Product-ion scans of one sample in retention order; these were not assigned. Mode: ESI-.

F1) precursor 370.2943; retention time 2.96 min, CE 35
{69.951, 90} {122.984, 90} {231.254, 80} {238.080, 74} {264.943, 87} {275.009, 90} {278.968, 100}

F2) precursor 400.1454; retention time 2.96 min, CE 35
{105.937, 22} {167.999, 20} {223.153, 24} {274.295, 21} {400.146, 100}

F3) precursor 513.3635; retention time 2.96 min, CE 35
{73.970, 37} {116.050, 41} {182.837, 36} {224.236, 38} {438.402, 100} {467.169, 49}

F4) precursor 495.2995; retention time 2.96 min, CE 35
{116.050, 47} {196.039, 4} {225.998, 4} {268.036, 4} {281.298, 4} {284.068, 9} {286.073, 8} {317.047, 4} {352.264, 4} {361.199, 4} {378.242, 24} {400.801, 4} {449.148, 6} {457.175, 6} {495.300, 100}

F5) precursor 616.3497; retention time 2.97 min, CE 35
{122.930, 21} {203.113, 14} {354.956, 14} {369.126, 14} {377.965, 17} {480.299, 23} {481.297, 23} {482.296, 97} {556.313, 15} {572.345, 100} {573.162, 14}

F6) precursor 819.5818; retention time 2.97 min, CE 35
{116.071, 4} {122.938, 2} {130.086, 3} {151.086, 9} {156.844, 3} {159.972, 3} {168.112, 4} {186.124, 4} {271.923, 3} {341.173, 3} {378.336, 4} {411.258, 7} {429.727, 4} {529.936, 4} {530.430, 11} {543.449, 4} {548.440, 26} {578.454, 8} {773.576, 100}

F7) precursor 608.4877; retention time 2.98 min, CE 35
{86.864, 13} {100.933, 14} {113.933, 12} {122.914, 17} {127.152, 12} {137.097, 13} {155.107, 37} {158.975, 13} {171.102, 93} {209.117, 15} {323.207, 38} {324.209, 30} {327.216, 24} {431.386, 13} {453.450, 12} {456.008, 14} {562.440, 52} {568.049, 12} {608.487, 100}

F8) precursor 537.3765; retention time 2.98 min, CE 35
{72.993, 100} {112.985, 61} {225.997, 37} {258.265, 29} {359.097, 53} {364.972, 34} {383.702, 34} {491.194, 88} {537.377, 60}

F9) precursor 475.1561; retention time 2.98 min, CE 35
{101.969, 14} {118.048, 14} {122.944, 16} {172.169, 13} {186.928, 20} {221.868, 16} {241.143, 13} {244.001, 14} {254.915, 19} {273.269, 13} {475.156, 100}

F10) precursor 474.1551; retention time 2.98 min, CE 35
{70.092, 21} {70.099, 19} {97.903, 22} {130.843, 21} {146.091, 24} {150.110, 24} {181.188, 23} {189.849, 20} {447.014, 22} {474.156, 100}

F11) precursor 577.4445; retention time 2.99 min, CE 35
{149.133, 5} {183.138, 56} {219.174, 8} {263.164, 19} {303.272, 5} {330.156, 5} {393.299, 17} {515.480, 16} {533.493, 17} {559.471, 27} {577.443, 100}

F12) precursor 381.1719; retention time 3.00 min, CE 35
{84.938, 4} {95.916, 3} {99.925, 14} {100.933, 11} {115.920, 9} {116.928, 49} {143.133, 2} {176.899, 2} {234.757, 2} {244.887, 4} {246.829, 2} {260.872, 2} {337.182, 5} {369.173, 2} {381.172, 100}

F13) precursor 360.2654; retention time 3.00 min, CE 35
{65.894, 79} {85.954, 84} {129.069, 72} {146.819, 88} {241.993, 100}

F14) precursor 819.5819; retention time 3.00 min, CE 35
{100.933, 4} {130.086, 4} {151.087, 6} {158.974, 3} {186.123, 4} {224.859, 3} {381.387, 3} {411.259, 6} {532.446, 16} {550.455, 20} {580.464, 10} {766.939, 3} {775.591, 100}

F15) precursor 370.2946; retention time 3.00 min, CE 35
{74.029, 59} {112.985, 100} {192.152, 63} {285.077, 62} {289.168, 66} {326.089, 89}

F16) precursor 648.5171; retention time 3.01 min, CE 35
{79.893, 27} {112.985, 46} {183.168, 29} {480.295, 37} {573.516, 33} {597.096, 32} {648.520, 100}

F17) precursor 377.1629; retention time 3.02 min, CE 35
{104.953, 4} {147.970, 3} {155.842, 4} {167.119, 3} {167.916, 3} {182.088, 3} {220.146, 3} {230.004, 3} {279.232, 7} {295.694, 3} {309.187, 8} {313.219, 100} {313.240, 4} {331.266, 7} {343.175, 3} {363.095, 3}

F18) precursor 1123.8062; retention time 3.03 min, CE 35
{114.962, 8} {122.944, 10} {134.053, 10} {145.176, 9} {147.059, 10} {399.910, 12} {1123.805, 100}

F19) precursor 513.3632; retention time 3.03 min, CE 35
{122.946, 97} {176.217, 99} {177.982, 82} {464.980, 100}

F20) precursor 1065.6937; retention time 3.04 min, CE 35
{102.969, 8} {127.917, 11} {173.944, 11} {214.265, 13} {257.036, 17} {422.947, 14} {440.941, 15} {693.524, 66} {1019.688, 100}

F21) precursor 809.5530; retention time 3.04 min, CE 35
{88.984, 8} {174.077, 16} {213.772, 17} {227.227, 16} {548.440, 56} {647.929, 20} {763.398, 18} {773.577, 100} {809.553, 88}

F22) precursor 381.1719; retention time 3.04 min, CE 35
{76.913, 13} {80.976, 15} {116.928, 36} {176.899, 44} {244.886, 17} {246.799, 18} {367.857, 14} {381.172, 100}

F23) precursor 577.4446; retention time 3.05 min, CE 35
{122.960, 27} {183.138, 40} {227.029, 25} {515.481, 100} {533.492, 38} {559.470, 79} {577.448, 76}

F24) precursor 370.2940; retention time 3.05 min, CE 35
{112.985, 100} {187.946, 64} {198.124, 63} {250.304, 58}

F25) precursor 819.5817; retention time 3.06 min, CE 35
{122.887, 5} {130.087, 8} {151.087, 10} {187.242, 6} {197.048, 7} {203.948, 7} {239.883, 7} {318.971, 7} {348.301, 7} {364.195, 8} {392.656, 7} {530.429, 16} {548.441, 35} {578.448, 18} {680.047, 8} {773.576, 100}

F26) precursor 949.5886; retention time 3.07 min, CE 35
{100.933, 93} {104.088, 16} {108.004, 16} {115.920, 69} {121.082, 19} {158.974, 100} {254.974, 25} {263.289, 26} {390.394, 29} {427.230, 29} {433.724, 30} {513.471, 34} {515.798, 29} {616.711, 28}

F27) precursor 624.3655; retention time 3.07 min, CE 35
{86.057, 9} {95.062, 9} {95.998, 9} {100.933, 100} {115.920, 44} {122.880, 13} {131.976, 9} {158.975, 96} {183.234, 9} {329.280, 9} {498.808, 10}

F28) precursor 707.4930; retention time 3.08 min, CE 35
{112.108, 6} {115.018, 7} {160.956, 7} {161.207, 7} {241.021, 7} {278.274, 7} {333.667, 8} {341.818, 7} {391.249, 8} {404.327, 10} {418.344, 15} {422.339, 12} {436.355, 24} {564.644, 7} {661.493, 100} {707.488, 12}

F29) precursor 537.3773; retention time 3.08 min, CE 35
{72.992, 100} {74.094, 29} {129.055, 33} {158.132, 28} {206.032, 29} {299.329, 29} {315.379, 28} {359.096, 38} {419.181, 29} {491.193, 47} {492.006, 28} {537.378, 90}

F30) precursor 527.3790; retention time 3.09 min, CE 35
{74.994, 20} {119.058, 19} {186.928, 93} {243.931, 18} {254.916, 100} {322.842, 26} {322.903, 45} {391.232, 96} {412.884, 22} {425.415, 19} {481.282, 55}

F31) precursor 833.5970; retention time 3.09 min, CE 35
{116.880, 2} {130.086, 4} {151.086, 14} {186.123, 7} {226.975, 3} {296.793, 3} {378.334, 6} {425.275, 8} {530.431, 8} {548.440, 30} {578.451, 14} {711.866, 4} {787.591, 100}

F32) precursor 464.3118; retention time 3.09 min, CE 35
{94.038, 17} {94.893, 14} {161.136, 15} {163.107, 13} {167.824, 13} {196.037, 23} {226.155, 36} {236.264, 13} {259.970, 16} {286.149, 14} {340.273, 16} {400.292, 18} {418.338, 25} {464.312, 100}

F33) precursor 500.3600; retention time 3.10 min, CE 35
{78.092, 84} {91.106, 79} {104.128, 90} {119.143, 99} {195.904, 86} {290.207, 100} {328.837, 80} {470.782, 84}

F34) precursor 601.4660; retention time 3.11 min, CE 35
{155.093, 3} {245.168, 3} {269.247, 15} {411.381, 3} {601.466, 100}

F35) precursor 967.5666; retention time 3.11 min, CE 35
{99.113, 17} {113.049, 24} {147.107, 29} {158.906, 29} {344.951, 34} {655.419, 100} {687.180, 37}

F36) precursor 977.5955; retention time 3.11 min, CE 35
{102.949, 6} {109.114, 7} {123.078, 9} {129.932, 9} {209.251, 10} {237.810, 10} {255.086, 11} {270.883, 11} {277.180, 23} {391.038, 14} {416.745, 11} {437.251, 18} {655.418, 100}

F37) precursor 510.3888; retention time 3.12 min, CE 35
{70.527, 3} {79.851, 4} {84.387, 4} {85.789, 3} {116.542, 3} {141.710, 3} {141.967, 4} {173.400, 10} {173.409, 32} {226.155, 83} {464.384, 100}

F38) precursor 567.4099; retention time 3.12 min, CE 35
{146.867, 5} {175.991, 4} {180.019, 4} {214.155, 6} {265.166, 5} {283.176, 18} {312.080, 5} {322.138, 4} {339.357, 5} {456.866, 5} {521.405, 100}

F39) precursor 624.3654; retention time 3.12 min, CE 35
{100.933, 79} {104.979, 10} {115.920, 53} {158.975, 100} {407.436, 11} {418.384, 12} {550.697, 11}

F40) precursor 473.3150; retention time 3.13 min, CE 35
{104.863, 3} {112.985, 3} {146.892, 3} {283.069, 3} {287.118, 5} {354.279, 5} {444.337, 4} {445.321, 5} {473.315, 100}

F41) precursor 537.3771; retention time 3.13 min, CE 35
{73.099, 46} {112.985, 100} {117.868, 45} {178.115, 46} {355.033, 52} {388.977, 55} {491.190, 62} {537.381, 64}

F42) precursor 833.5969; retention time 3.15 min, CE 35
{122.904, 3} {130.086, 3} {151.086, 12} {258.830, 3} {279.979, 4} {350.859, 3} {378.335, 5} {381.680, 4} {425.275, 7} {530.430, 13} {548.440, 36} {578.452, 15} {598.735, 3} {600.162, 3} {638.053, 3} {787.592, 100}

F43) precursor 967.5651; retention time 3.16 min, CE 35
{99.982, 27} {124.920, 29} {159.993, 41} {388.178, 43} {437.251, 48} {447.100, 42} {455.673, 43} {472.199, 53} {655.418, 100}

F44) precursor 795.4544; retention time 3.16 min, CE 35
{100.933, 67} {115.920, 43} {158.974, 100} {168.832, 5} {199.973, 5} {341.008, 6}

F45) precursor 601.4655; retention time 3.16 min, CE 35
{287.955, 7} {290.293, 6} {291.158, 5} {320.280, 6} {440.429, 6} {533.408, 5} {540.546, 7} {601.467, 100}

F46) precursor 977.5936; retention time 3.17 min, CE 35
{116.116, 12} {127.866, 10} {277.179, 27} {368.997, 16} {471.941, 19} {655.417, 100}

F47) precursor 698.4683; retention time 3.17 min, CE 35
{81.004, 58} {85.912, 61} {182.885, 64} {187.779, 59} {383.781, 67} {407.354, 68} {662.499, 75} {698.477, 100}

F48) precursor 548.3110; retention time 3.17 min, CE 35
{93.063, 24} {121.030, 26} {257.319, 23} {309.118, 26} {312.171, 25} {328.305, 26} {429.921, 32} {442.195, 100} {452.881, 23} {544.343, 25}

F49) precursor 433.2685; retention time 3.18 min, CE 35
{69.999, 51} {71.932, 49} {121.119, 56} {197.153, 100} {243.855, 50} {297.000, 49}

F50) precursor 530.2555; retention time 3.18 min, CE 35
{82.092, 5} {84.009, 10} {100.933, 77} {115.920, 42} {158.975, 100} {210.976, 5} {249.945, 5} {279.046, 4} {331.241, 6} {439.934, 5}

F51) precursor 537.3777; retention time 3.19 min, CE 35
{73.883, 43} {88.906, 52} {112.985, 62} {115.920, 62} {147.013, 50} {161.084, 43} {181.915, 42} {309.910, 56} {323.262, 49} {359.097, 58} {419.781, 41} {446.324, 100} {462.096, 46} {474.318, 82} {491.191, 57}

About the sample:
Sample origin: Homo sapiens
MS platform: Obitrap ID-X Tribrid
Method: HILIC, negative ESI, metabolomics
Clinical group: deceased body donor
Time: 834 days post-mortem
Material: tibial bone
Decomposition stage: Skeletonised
Data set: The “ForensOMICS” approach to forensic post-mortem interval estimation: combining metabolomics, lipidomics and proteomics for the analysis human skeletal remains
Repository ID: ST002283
